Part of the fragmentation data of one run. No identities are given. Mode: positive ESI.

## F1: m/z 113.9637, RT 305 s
90.0024 77 | 90.9456 130 | 97.0555 87 | 98.0296 81 | 99.0069 83 | 100.0058 101 | 100.9930 58 | 113.9651 999

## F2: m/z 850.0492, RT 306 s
120.9874 70 | 149.9745 72 | 150.8943 72 | 171.7884 68 | 221.1048 87 | 227.9314 81 | 235.0282 104 | 236.2133 108 | 250.9141 74 | 299.9293 134 | 318.7372 72 | 319.9390 72 | 355.1816 70 | 357.1480 72 | 381.2432 91 | 383.9083 127 | 396.9580 98 | 404.6589 108 | 411.7404 85 | 411.9412 83 | 437.4078 85 | 491.9384 70 | 543.9567 108 | 561.9256 70 | 563.9550 74 | 587.5136 83 | 675.9776 153 | 676.0217 112 | 717.9471 81 | 731.3918 87 | 790.8718 98 | 794.9780 117 | 807.9031 70 | 808.0011 999 | 808.9999 248 | 850.0380 185

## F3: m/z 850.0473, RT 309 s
131.0001 62 | 172.0016 52 | 208.9766 49 | 212.9149 54 | 225.9432 70 | 226.9151 109 | 227.9257 46 | 228.9137 86 | 232.9205 56 | 235.0157 53 | 244.9079 47 | 245.9355 76 | 247.9430 54 | 264.1408 50 | 306.1929 53 | 328.9751 49 | 332.9746 49 | 381.1094 73 | 385.9642 52 | 406.0274 47 | 422.1715 49 | 428.9316 47 | 441.0112 44 | 459.2604 56 | 471.8476 59 | 474.9347 49 | 491.6574 83 | 543.9847 127 | 551.3553 44 | 661.0381 53 | 683.2910 57 | 693.9819 46 | 808.0026 999 | 809.0146 199 | 810.2279 47 | 810.8240 50

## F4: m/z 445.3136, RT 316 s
117.0001 508 | 120.9681 671 | 123.0813 999 | 134.0499 590 | 135.0031 639 | 141.0671 458 | 148.0377 639 | 157.0247 540 | 168.9702 524 | 197.1889 491 | 228.8296 639 | 234.9323 835 | 235.0967 622 | 241.0340 770 | 242.9721 655 | 251.0352 573 | 257.9637 491 | 266.9147 524 | 271.9913 491 | 273.9824 540 | 282.8998 458 | 285.0744 508 | 296.8699 458 | 317.9697 622 | 324.8982 671 | 329.0543 524 | 337.1027 475 | 349.0091 868 | 350.0973 639 | 353.1833 557 | 370.9058 590 | 371.1621 737 | 372.1823 590 | 378.9837 458 | 383.2185 737 | 389.0057 590

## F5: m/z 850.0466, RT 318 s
149.0599 116 | 161.9804 77 | 181.9766 99 | 183.9534 82 | 227.9314 106 | 228.9091 159 | 232.9287 140 | 235.0953 77 | 235.9734 82 | 248.9161 82 | 297.9374 154 | 298.9932 82 | 309.9619 80 | 320.8998 92 | 325.0102 77 | 356.1089 121 | 358.8674 80 | 391.2339 80 | 411.0462 104 | 482.9858 77 | 543.9504 92 | 559.9530 80 | 563.9680 82 | 575.1979 84 | 588.7449 82 | 655.9531 82 | 675.9828 142 | 735.4340 94 | 769.1408 77 | 801.0914 87 | 807.8192 89 | 807.9990 999 | 808.9985 208 | 809.5594 82 | 809.9999 128 | 850.0500 352

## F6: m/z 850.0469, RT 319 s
137.0568 91 | 156.9805 88 | 158.9266 141 | 161.0344 107 | 167.9399 91 | 206.9231 112 | 228.9116 195 | 241.9101 88 | 245.9362 234 | 248.9158 120 | 269.9450 112 | 309.9740 88 | 310.9378 88 | 319.9305 88 | 327.0377 96 | 337.1077 99 | 339.9523 101 | 374.0106 99 | 391.0902 96 | 396.1427 93 | 400.1227 104 | 451.9583 117 | 463.7112 93 | 479.8229 93 | 503.9495 125 | 614.0103 109 | 635.9691 109 | 656.9077 93 | 675.9895 195 | 695.9885 104 | 779.4791 123 | 780.9395 104 | 807.9990 999 | 809.0049 266 | 813.5314 123 | 842.4282 112

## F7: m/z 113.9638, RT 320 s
79.0170 150 | 99.0077 214 | 100.9423 132 | 104.9071 78 | 108.0126 146 | 109.0127 114 | 113.9640 999

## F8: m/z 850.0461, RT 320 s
149.0989 75 | 169.0285 57 | 173.0103 57 | 182.9719 68 | 208.9239 63 | 225.9344 72 | 228.9062 67 | 232.9155 77 | 245.9362 125 | 254.9646 62 | 258.1603 97 | 274.1386 55 | 302.9421 75 | 313.8931 55 | 319.9380 77 | 337.1078 70 | 338.1172 68 | 359.0066 58 | 429.1163 57 | 460.9885 67 | 465.7384 57 | 477.8771 55 | 478.8667 60 | 535.1749 58 | 535.3577 55 | 563.9586 107 | 612.8236 62 | 613.7670 85 | 683.4249 57 | 695.9906 62 | 711.4420 60 | 733.6625 62 | 795.3248 73 | 808.0072 999 | 809.0184 198 | 850.0399 147

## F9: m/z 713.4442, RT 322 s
136.9226 21 | 139.0748 24 | 158.9520 35 | 162.0284 24 | 163.0267 22 | 170.0806 28 | 179.1212 37 | 213.8844 37 | 230.8603 23 | 243.1152 24 | 244.0880 37 | 337.1006 24 | 338.8186 21 | 361.2419 31 | 375.1976 19 | 382.0995 37 | 384.8439 22 | 406.8419 25 | 440.6559 56 | 492.9449 26 | 503.9250 28 | 510.9145 31 | 542.8745 31 | 542.9509 27 | 568.8967 22 | 584.0270 40 | 587.0245 28 | 601.9223 25 | 623.8996 28 | 667.8575 24 | 668.9983 33 | 673.0145 32 | 692.4523 30 | 693.4691 23 | 709.4809 22 | 713.4453 999

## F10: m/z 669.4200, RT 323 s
142.0601 47 | 155.0656 36 | 182.0895 46 | 185.0780 50 | 199.0903 37 | 209.0841 43 | 227.0580 37 | 239.1261 36 | 253.1106 54 | 287.1457 46 | 289.1768 50 | 290.9138 47 | 296.9255 47 | 298.9500 36 | 311.1906 46 | 325.0251 42 | 337.1042 70 | 337.2026 59 | 338.1106 34 | 358.0348 40 | 375.2073 52 | 392.1732 50 | 410.9736 39 | 415.0611 34 | 438.9688 47 | 464.9216 37 | 476.2871 49 | 478.1970 40 | 480.1922 36 | 501.5059 44 | 508.8043 37 | 541.8829 40 | 583.3582 76 | 649.4357 47 | 650.4658 50 | 669.4244 999

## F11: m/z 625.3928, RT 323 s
124.0012 25 | 127.9875 29 | 186.0895 40 | 195.9825 31 | 211.8959 25 | 212.9159 32 | 214.9892 26 | 221.9420 34 | 228.9100 27 | 232.9242 38 | 234.9235 34 | 246.9183 29 | 247.9261 30 | 248.9248 29 | 250.9750 29 | 254.9248 44 | 278.9091 27 | 287.1507 76 | 298.0117 39 | 308.1956 31 | 317.2227 31 | 323.2232 25 | 331.0158 24 | 337.1011 50 | 338.1124 25 | 349.9616 27 | 351.9584 51 | 355.0792 29 | 381.1916 33 | 393.3602 25 | 455.9801 44 | 475.9936 37 | 552.4971 24 | 622.0350 408 | 623.0369 81 | 625.3928 999

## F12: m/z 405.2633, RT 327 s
123.0354 37 | 149.0608 128 | 171.0627 107 | 172.8885 105 | 179.0648 100 | 208.8421 65 | 222.9620 51 | 223.8354 72 | 231.0872 70 | 237.0923 42 | 249.1333 44 | 250.0368 61 | 293.9633 54 | 304.1270 72 | 321.1609 30 | 321.9771 103 | 322.8333 40 | 330.1276 124 | 382.1206 70 | 405.2645 999

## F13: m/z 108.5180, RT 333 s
77.9984 224 | 81.0697 158 | 87.0045 999 | 88.0071 289 | 95.0033 251 | 95.1305 126 | 96.0117 797 | 97.9983 268 | 104.0181 251 | 105.0155 475

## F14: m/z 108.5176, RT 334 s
85.0089 121 | 87.0047 962 | 87.9952 97 | 95.0104 84 | 96.0097 999 | 97.0094 265

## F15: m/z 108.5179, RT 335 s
77.9970 190 | 87.0044 999 | 95.0142 165 | 96.0098 844 | 97.0265 116 | 98.0094 155 | 105.0385 197

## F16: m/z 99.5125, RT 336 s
77.8769 66 | 78.0002 101 | 85.0210 90 | 87.0046 384 | 88.0015 182 | 88.0230 263 | 89.0052 136 | 94.0309 153 | 96.0109 219 | 97.0105 999 | 98.0080 427

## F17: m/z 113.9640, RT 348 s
86.0578 162 | 88.9379 150 | 89.9998 315 | 91.0052 44 | 92.9497 113 | 97.9659 105 | 98.9894 121 | 108.0121 146 | 108.9607 158 | 111.0141 226 | 113.9647 999

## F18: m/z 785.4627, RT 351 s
123.0773 49 | 167.0490 48 | 170.0564 46 | 234.9128 53 | 271.1218 35 | 287.1456 37 | 289.1473 40 | 312.9237 42 | 329.1888 54 | 333.7780 41 | 334.1425 46 | 359.2067 32 | 368.6853 39 | 373.1183 39 | 381.2027 39 | 392.8769 31 | 394.8981 26 | 398.8185 31 | 404.7712 30 | 411.4839 36 | 413.3535 63 | 441.2063 28 | 449.9921 30 | 465.2491 28 | 471.6686 31 | 525.1384 31 | 574.8034 67 | 577.0787 44 | 622.1125 45 | 660.6302 27 | 696.4430 41 | 697.0057 40 | 729.4973 30 | 781.5167 46 | 782.5021 44 | 785.4630 999

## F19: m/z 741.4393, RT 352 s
110.0340 46 | 121.0657 64 | 151.9784 41 | 156.0752 45 | 157.0988 46 | 165.0511 41 | 204.9509 49 | 209.0564 59 | 234.1951 45 | 250.1871 65 | 277.2132 54 | 287.7928 59 | 308.3004 53 | 319.2605 56 | 331.1723 45 | 337.1025 50 | 338.1056 76 | 341.9496 44 | 368.7432 61 | 369.4430 54 | 371.0604 52 | 383.8864 39 | 390.4236 52 | 396.2734 57 | 415.7701 44 | 426.9795 52 | 473.0945 61 | 571.6381 46 | 642.0102 45 | 694.4771 48 | 698.0765 41 | 711.5207 49 | 738.4654 52 | 738.5172 88 | 739.5306 90 | 741.4485 999

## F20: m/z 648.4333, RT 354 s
87.0451 127 | 90.9500 135 | 93.0683 78 | 105.0313 94 | 119.0521 120 | 130.0403 133 | 133.0880 146 | 147.0818 99 | 149.0205 91 | 149.0750 101 | 160.0389 88 | 177.0940 99 | 189.9729 86 | 190.1159 86 | 205.1074 125 | 215.0206 75 | 227.0943 177 | 234.1973 133 | 245.0289 81 | 253.1494 94 | 256.1667 109 | 277.2204 146 | 301.0276 99 | 316.8048 78 | 321.2420 143 | 337.0375 120 | 337.1003 505 | 338.1060 180 | 365.8872 88 | 367.1382 101 | 443.1978 86 | 447.2798 94 | 451.0883 104 | 560.3685 78 | 566.0772 104 | 648.4308 999

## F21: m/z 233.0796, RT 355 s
80.9496 87 | 89.9052 76 | 100.9890 70 | 115.9522 90 | 124.9897 87 | 134.9774 140 | 137.9684 55 | 149.0121 140 | 175.0077 93 | 185.0318 70 | 198.1217 460 | 207.0200 96 | 219.0720 108 | 233.0816 999

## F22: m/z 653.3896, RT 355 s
82.0085 39 | 125.0600 44 | 133.8607 29 | 136.9334 63 | 162.8542 36 | 162.9961 44 | 183.0987 33 | 212.9538 46 | 217.1021 34 | 233.0818 40 | 237.1113 28 | 243.0762 33 | 248.9732 40 | 321.2452 49 | 321.3691 36 | 324.8251 28 | 337.1037 497 | 338.1141 155 | 339.1130 46 | 339.9169 35 | 359.8497 34 | 380.9962 25 | 406.9452 30 | 412.8539 31 | 414.1274 41 | 421.1080 61 | 431.9336 49 | 480.1782 35 | 560.1588 43 | 591.4009 30 | 605.4279 31 | 607.3940 27 | 637.6849 38 | 643.0864 42 | 651.4342 37 | 653.3870 999

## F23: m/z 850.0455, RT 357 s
114.9517 61 | 155.9837 103 | 179.0020 55 | 185.9502 127 | 248.9159 143 | 296.9963 87 | 299.9153 66 | 319.9311 134 | 320.9379 57 | 342.8801 61 | 348.8483 59 | 350.9872 61 | 359.1675 54 | 368.9841 57 | 374.1013 75 | 376.7833 78 | 391.9391 57 | 410.7899 84 | 431.9422 54 | 441.9869 62 | 448.8162 59 | 503.1915 61 | 520.8692 62 | 543.9587 98 | 570.0715 64 | 571.7837 59 | 583.9821 62 | 585.2246 52 | 675.9989 66 | 695.9791 62 | 739.4979 61 | 759.6199 57 | 765.8426 62 | 807.9954 999 | 809.0120 125 | 850.0579 109

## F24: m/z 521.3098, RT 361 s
77.0066 59 | 96.0171 45 | 132.9739 41 | 160.9893 45 | 187.9866 66 | 192.8632 61 | 196.8781 72 | 218.9442 48 | 229.0840 55 | 235.0709 36 | 235.9665 45 | 251.1565 42 | 256.9686 38 | 260.9302 45 | 274.9655 67 | 315.0854 34 | 327.0708 42 | 332.9087 50 | 353.4232 38 | 371.1406 50 | 381.2622 41 | 384.7605 38 | 395.0201 56 | 416.9932 66 | 423.0108 36 | 466.4426 53 | 468.2907 47 | 475.2916 42 | 479.8437 38 | 485.1649 38 | 490.9600 47 | 498.4847 61 | 499.4857 73 | 519.2288 75 | 519.3362 195 | 521.3084 999

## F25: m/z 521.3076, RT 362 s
99.0791 114 | 100.9903 174 | 105.0350 242 | 139.8877 110 | 172.0356 159 | 180.0084 140 | 196.8849 87 | 205.0224 140 | 212.9239 132 | 215.0189 129 | 228.9506 151 | 238.9452 178 | 240.9653 106 | 243.1255 163 | 248.9122 117 | 292.8351 110 | 301.1357 159 | 321.8989 106 | 327.2396 98 | 353.1856 98 | 361.2200 125 | 377.9366 170 | 379.4434 98 | 389.2757 91 | 402.1035 140 | 451.5049 155 | 459.1294 155 | 467.0335 144 | 477.2824 140 | 481.2908 87 | 498.5116 129 | 507.5009 261 | 518.2981 132 | 519.2915 125 | 519.3393 238 | 521.3099 999

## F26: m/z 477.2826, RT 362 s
113.0563 45 | 132.0007 70 | 133.0873 107 | 149.0601 42 | 153.8640 35 | 154.9577 36 | 164.1168 40 | 167.1458 55 | 170.0545 51 | 181.9736 51 | 222.9697 46 | 252.1329 63 | 259.1615 48 | 262.8779 59 | 267.0160 69 | 270.1399 39 | 274.9183 52 | 276.9602 46 | 304.8430 45 | 350.9468 45 | 354.8858 51 | 361.2570 50 | 365.1442 59 | 377.0898 45 | 388.0001 51 | 389.8548 40 | 401.2314 36 | 402.7351 57 | 419.2080 51 | 437.1438 70 | 441.1790 90 | 449.9767 37 | 454.8910 36 | 475.2309 69 | 475.2997 42 | 477.2859 999

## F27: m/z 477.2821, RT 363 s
118.9660 136 | 118.9956 140 | 131.0019 175 | 134.9788 193 | 142.9461 107 | 155.0280 190 | 160.9873 97 | 182.0844 115 | 184.0761 125 | 219.8544 82 | 234.8794 125 | 236.9882 86 | 238.0787 132 | 241.1023 150 | 253.0550 122 | 253.9605 150 | 257.1106 154 | 277.8567 97 | 284.8808 90 | 296.9276 165 | 334.8583 115 | 344.8824 97 | 354.3817 125 | 366.1587 115 | 369.8049 47 | 373.0312 93 | 382.8231 86 | 388.4458 125 | 388.9246 82 | 391.1751 68 | 409.0182 147 | 413.0276 93 | 419.1967 72 | 474.3198 115 | 475.3175 258 | 477.2858 999

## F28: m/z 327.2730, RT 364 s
77.0042 999 | 78.0095 162 | 95.0168 842 | 98.9854 153 | 107.0890 148 | 109.0304 153 | 125.0597 190 | 129.0776 143 | 154.9981 166 | 165.1602 180 | 167.0399 157 | 173.1001 148 | 178.0762 162 | 189.0384 157 | 197.1163 134 | 202.8938 143 | 206.8699 204 | 215.0198 190 | 231.1796 153 | 236.9028 157 | 243.9132 166 | 247.0471 176 | 251.0035 227 | 259.1943 153 | 264.8907 148 | 272.8927 148 | 274.8421 157 | 286.9441 166 | 287.0897 204 | 287.8364 166 | 304.9147 268 | 305.9378 190 | 307.1216 194 | 309.2635 227 | 324.8676 180 | 327.2708 819

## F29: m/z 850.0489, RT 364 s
151.0325 106 | 212.9476 73 | 225.9960 112 | 227.9245 92 | 229.9648 70 | 230.8236 87 | 232.9212 112 | 233.0740 89 | 236.9633 181 | 245.9389 162 | 246.9168 95 | 247.9319 114 | 257.1100 109 | 258.8963 70 | 409.2992 109 | 452.6835 145 | 462.6656 95 | 462.7626 103 | 489.0778 92 | 491.8443 78 | 498.8465 84 | 521.1863 78 | 523.9609 70 | 543.9521 156 | 563.9699 126 | 650.9136 123 | 655.9756 84 | 675.8505 84 | 675.9853 377 | 695.9883 184 | 709.0083 95 | 807.8741 145 | 808.0015 999 | 809.0046 131 | 810.0082 100 | 822.9770 75

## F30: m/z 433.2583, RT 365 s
85.0303 75 | 99.0462 69 | 127.0339 64 | 135.0055 89 | 149.0393 103 | 149.9834 78 | 152.0223 78 | 167.9005 89 | 167.9300 105 | 170.0562 71 | 180.9907 87 | 183.0627 96 | 187.0271 73 | 208.8748 78 | 215.0201 91 | 221.9658 98 | 222.9985 59 | 260.9715 112 | 261.1196 112 | 266.9875 64 | 268.9514 82 | 273.1180 78 | 273.1789 98 | 280.0882 66 | 312.8223 64 | 316.9909 78 | 318.0055 71 | 342.9723 66 | 361.0947 73 | 367.2248 57 | 387.3349 80 | 391.0300 80 | 422.7571 59 | 424.9983 69 | 431.2768 149 | 433.2570 999

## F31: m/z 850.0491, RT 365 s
123.9781 105 | 125.0519 115 | 150.8866 157 | 172.9642 105 | 187.0037 126 | 188.9525 115 | 190.0022 133 | 205.0131 112 | 215.9742 136 | 226.9171 108 | 227.9233 133 | 234.9731 164 | 245.9375 150 | 256.9655 105 | 264.8322 122 | 279.9156 115 | 308.9662 133 | 404.0839 119 | 465.8210 150 | 468.9979 108 | 474.8198 157 | 504.0419 115 | 543.9600 227 | 547.6754 133 | 564.8688 126 | 568.8448 115 | 649.1246 115 | 655.9825 150 | 675.9892 245 | 794.3500 164 | 806.6534 140 | 808.0023 999 | 808.9998 262 | 809.0803 119 | 809.9844 136 | 837.6078 133

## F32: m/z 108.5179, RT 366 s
77.9982 120 | 86.0059 117 | 87.0045 999 | 89.0027 130 | 96.0085 127 | 97.9484 180 | 100.0110 137 | 105.0364 110 | 106.0161 160

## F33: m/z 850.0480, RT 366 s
139.9829 55 | 153.9855 70 | 183.0302 63 | 220.1232 50 | 233.9179 70 | 236.9619 61 | 243.9514 63 | 245.9356 215 | 250.9180 72 | 251.8268 55 | 254.9675 52 | 266.9314 86 | 267.9479 88 | 282.7994 68 | 288.0074 52 | 295.0232 57 | 321.1693 64 | 324.7513 55 | 327.9871 63 | 330.8925 92 | 332.9550 68 | 348.0177 63 | 416.8890 53 | 424.0387 53 | 469.2157 57 | 597.0949 61 | 655.9915 97 | 667.5685 57 | 675.9846 121 | 681.7584 63 | 760.7471 61 | 807.9974 999 | 808.9941 118 | 810.0085 74 | 813.2156 66 | 850.0431 230

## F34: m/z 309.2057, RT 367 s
113.8832 156 | 117.9768 53 | 121.0173 167 | 131.9936 121 | 137.0590 114 | 140.8977 89 | 141.0441 135 | 141.9840 117 | 142.9769 75 | 150.9854 92 | 155.0828 124 | 176.0448 114 | 176.9547 128 | 181.0884 71 | 185.0018 135 | 186.8635 92 | 195.1018 142 | 205.1237 149 | 209.1174 142 | 218.8725 103 | 219.8636 107 | 220.8174 132 | 246.0301 153 | 253.1401 110 | 267.0267 96 | 285.0293 78 | 298.8614 60 | 309.2068 999

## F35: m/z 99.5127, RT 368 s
79.0002 165 | 79.9975 116 | 87.0028 400 | 88.0219 159 | 96.0080 122 | 97.0097 999 | 98.0085 126

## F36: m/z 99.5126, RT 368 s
78.9983 164 | 81.0575 103 | 83.9948 110 | 88.0035 103 | 89.0038 145 | 94.9246 97 | 96.0093 145 | 97.0105 999 | 98.0072 255

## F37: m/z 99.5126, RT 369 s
82.9965 108 | 83.9956 41 | 87.0052 196 | 88.0040 269 | 88.0226 73 | 89.0010 88 | 96.0105 478 | 97.0110 999 | 97.0282 220 | 97.9861 69

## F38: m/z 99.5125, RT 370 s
76.0160 94 | 79.0052 71 | 80.9737 68 | 82.9965 105 | 87.0049 351 | 88.0046 789 | 88.0316 71 | 89.0008 225 | 96.0091 413 | 97.0099 999 | 98.0057 88

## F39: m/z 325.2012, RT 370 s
77.0031 54 | 83.0211 56 | 95.0823 49 | 97.0633 60 | 133.9312 41 | 135.9235 49 | 140.9977 83 | 145.0670 60 | 154.0748 51 | 173.0972 67 | 195.8760 57 | 197.0845 41 | 207.1098 116 | 217.9111 96 | 220.8703 52 | 222.1552 88 | 228.8970 41 | 242.7841 46 | 243.8865 54 | 249.0912 33 | 250.1392 26 | 261.8967 121 | 269.7702 36 | 272.8664 47 | 279.9171 47 | 297.8604 29 | 302.9887 56 | 303.0422 34 | 304.9494 34 | 318.9309 33 | 325.2023 999

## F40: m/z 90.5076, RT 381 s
79.0160 238 | 82.9969 335 | 87.0050 999 | 88.0054 356 | 88.0226 992 | 89.0003 259

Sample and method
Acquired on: maXis
Run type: blank
Project: CMI - UVA Fecal Metabolomics 10.11.2018
Tags: CMI, GNPS, Fecal, Metabolomics
